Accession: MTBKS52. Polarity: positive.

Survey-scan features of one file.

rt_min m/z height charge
5.20 503.159 5.1e1 -
5.20 141.960 3.6e1 -
5.20 323.106 1.6e1 -
5.21 128.954 3.9e1 -
5.21 357.117 3.2e1 -
5.22 801.162 4.8e1 -
5.23 111.026 3.8e1 -
5.23 551.211 3.4e1 -
5.23 105.037 5.2e1 -
5.23 263.962 4.8e1 -
5.23 463.089 2.6e1 -
5.23 102.021 1.5e1 -
5.26 186.957 3.2e1 -
5.28 1352.183 5.7e1 -
5.29 592.013 5.3e1 -
5.29 354.071 4.6e1 -
5.29 635.998 2.0e1 -
5.30 588.033 7.2e1 -
5.30 525.082 5.7e1 -
5.30 758.139 4.0e1 -
5.30 1007.139 3.6e1 -
5.30 1017.164 3.2e1 -
5.30 158.000 2.6e1 -
5.30 999.145 1.9e1 1
5.30 1023.119 1.8e1 -
5.31 525.089 5.9e1 -
5.31 977.161 1.7e1 -
5.31 1503.158 1.5e1 -
5.33 301.058 6.5e1 -
5.33 772.155 2.5e1 -
5.33 508.085 2.4e1 -
5.34 351.050 3.0e1 -
5.35 815.126 5.1e1 -
5.35 416.239 3.2e1 -
5.35 133.103 2.6e1 -
5.35 948.029 1.8e1 -
5.35 111.989 1.8e1 -
5.35 115.970 1.6e1 -
5.37 158.004 2.9e1 -
5.38 141.964 3.1e1 -
5.39 113.968 5.5e1 -
5.40 128.953 4.8e1 -
5.40 365.169 1.4e1 -
5.42 684.146 3.1e1 -
5.42 521.190 3.0e1 -
5.44 141.958 2.7e1 -
5.45 186.952 3.2e1 -
5.46 158.006 3.1e1 -
5.46 721.174 2.5e1 -
5.47 641.138 3.5e1 -
5.48 130.970 5.1e1 -
5.48 392.235 3.5e1 -
5.48 186.958 3.0e1 -
5.49 175.149 5.6e1 -
5.50 113.970 5.3e1 -
5.50 509.111 2.6e1 -
5.51 495.110 3.9e1 -
5.52 772.144 7.1e1 -
5.52 746.150 3.2e1 -
5.52 963.187 2.9e1 -
5.52 565.095 1.5e1 -
5.53 671.147 7.5e1 -
5.53 711.137 4.8e1 -
5.53 773.177 4.4e1 -
5.53 759.145 3.9e1 -
5.54 516.120 3.3e1 -
5.55 672.141 2.7e1 -
5.55 102.017 1.8e1 -
5.56 835.193 6.8e1 -
5.56 716.144 3.4e1 -
5.56 158.005 3.9e1 -
5.56 111.990 1.7e1 -
5.57 317.233 2.5e1 -
5.60 141.962 3.9e1 -
5.61 130.008 1.8e1 -
5.61 177.056 1.6e1 -
5.61 113.967 5.2e1 -
5.61 741.165 4.0e1 -
5.63 111.022 5.1e1 -
5.63 491.090 2.6e1 -
5.63 717.162 1.9e1 -
5.64 401.132 2.2e1 -
5.64 111.986 2.2e1 -
5.66 599.264 7.5e1 1
5.66 158.004 3.8e1 -
5.66 804.182 3.1e1 -
5.67 771.169 6.3e1 1
5.67 997.199 2.3e1 -
5.67 102.016 1.9e1 -
5.68 112.020 1.9e1 -
5.70 186.952 4.2e1 -
5.71 113.969 5.6e1 -
5.72 711.134 6.1e1 -
5.72 742.131 5.3e1 -
5.72 580.096 2.9e1 -
5.74 115.969 1.4e1 -
5.75 285.155 2.2e1 -
5.77 461.169 4.2e1 -
5.77 984.038 2.3e1 -
5.78 130.969 5.3e1 -
